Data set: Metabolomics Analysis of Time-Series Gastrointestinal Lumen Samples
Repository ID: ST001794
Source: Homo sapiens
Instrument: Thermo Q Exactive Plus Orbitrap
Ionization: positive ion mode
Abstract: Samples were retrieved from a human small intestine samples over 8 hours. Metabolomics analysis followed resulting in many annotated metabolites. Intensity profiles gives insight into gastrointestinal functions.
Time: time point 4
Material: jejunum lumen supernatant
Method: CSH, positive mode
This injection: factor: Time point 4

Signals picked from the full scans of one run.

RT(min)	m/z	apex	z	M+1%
8.41	196.180	1.6e5	-	-
8.41	672.629	5.8e5	1	46
8.41	847.296	1.6e5	1	82
8.41	158.035	1.2e5	-	-
8.43	214.035	5.9e5	-	-
8.44	846.296	2.3e5	-	-
8.44	236.168	1.6e5	-	-
8.44	196.160	1.7e5	-	-
8.44	158.020	1.2e5	-	-
8.44	159.027	1.2e5	-	-
8.45	689.572	1.3e5	-	-
8.47	837.662	6.5e5	1	44
8.47	257.169	1.1e5	-	-
8.47	684.616	1.1e5	-	-
8.48	214.109	2.8e5	-	-
8.48	196.220	1.1e5	-	-
8.49	153.139	2.8e5	-	-
8.49	196.181	1.7e5	-	-
8.49	198.196	1.4e5	-	-
8.49	158.035	1.2e5	-	-
8.50	142.004	4.8e5	-	-
8.50	291.244	1.1e5	-	-
8.51	214.148	7.2e5	1	13
8.51	284.911	1.2e5	-	-
8.51	913.752	1.9e5	1	50
8.52	214.031	6.4e5	-	-
8.52	885.718	1.3e5	1	82
8.53	863.676	1.9e5	-	-
8.54	159.027	1.3e5	-	-
8.54	198.177	2.8e5	-	-
8.55	214.034	7.5e5	1	10
8.55	214.144	4.1e5	-	-
8.55	213.229	2.1e5	-	-
8.55	214.957	1.9e5	-	-
8.55	198.197	1.3e5	-	-
8.55	864.681	1.3e5	-	-
8.55	158.035	1.2e5	-	-
8.57	864.729	3.6e5	1	71
8.57	139.123	7.1e5	-	-
8.57	556.862	1.7e5	-	-
8.57	210.059	1.4e5	-	-
8.57	378.299	1.2e5	-	-
8.58	447.906	1.2e5	-	-
8.60	982.281	2.3e5	-	-
8.60	981.282	1.9e5	-	-
8.60	196.181	1.5e5	-	-
8.60	310.239	1.1e5	-	-
8.61	980.281	1.7e5	-	-
8.61	227.207	1.4e5	-	-
8.61	199.181	1.1e5	-	-
8.63	675.647	1.2e5	-	-
8.64	674.644	1.5e5	-	-
8.64	196.160	1.5e5	-	-
8.64	214.065	1.2e5	-	-
8.64	158.020	1.2e5	-	-
8.64	652.663	1.1e5	-	-
8.65	702.865	1.0e5	-	-
8.67	125.108	5.2e5	-	-
8.67	200.193	1.8e5	-	-
8.67	215.106	1.2e5	-	-
8.68	214.148	7.2e5	-	-
8.68	214.030	4.7e5	-	-
8.68	159.027	1.6e5	-	-
8.68	626.351	1.2e5	1	33
8.71	214.144	4.9e5	-	-
8.71	196.120	1.1e5	-	-
8.72	385.380	1.5e5	-	-
8.73	214.067	1.6e5	-	-
8.73	209.202	1.5e5	-	-
8.73	196.162	1.3e5	-	-
8.73	414.870	1.2e5	-	-
8.74	138.092	1.3e5	-	-
8.74	158.020	1.2e5	-	-
8.75	214.149	6.6e5	-	-
8.76	478.846	1.7e5	-	-
8.76	291.244	1.1e5	-	-
8.77	142.004	3.8e5	-	-
8.77	196.160	1.7e5	-	-
8.77	140.998	1.5e5	-	-
8.77	215.106	1.1e5	-	-
8.78	490.872	1.1e5	-	-
8.80	214.031	6.2e5	-	-
8.80	214.145	5.9e5	-	-
8.80	214.109	2.4e5	-	-
8.80	692.837	1.7e5	-	-
8.80	140.069	1.1e5	-	-
8.80	422.328	1.5e5	-	-
8.80	214.113	1.5e5	-	-
8.81	534.874	1.8e5	-	-
8.86	214.031	6.1e5	-	-
8.88	773.623	1.6e5	-	-
8.88	321.261	1.3e5	-	-
8.89	789.597	1.6e5	1	31
8.89	456.858	1.1e5	-	-
8.90	214.958	1.9e5	-	-
8.90	921.314	1.0e5	1	87
8.91	920.315	1.1e5	-	-
8.93	131.163	7.8e5	-	-
8.93	180.160	1.4e5	-	-
8.94	142.004	4.2e5	-	-
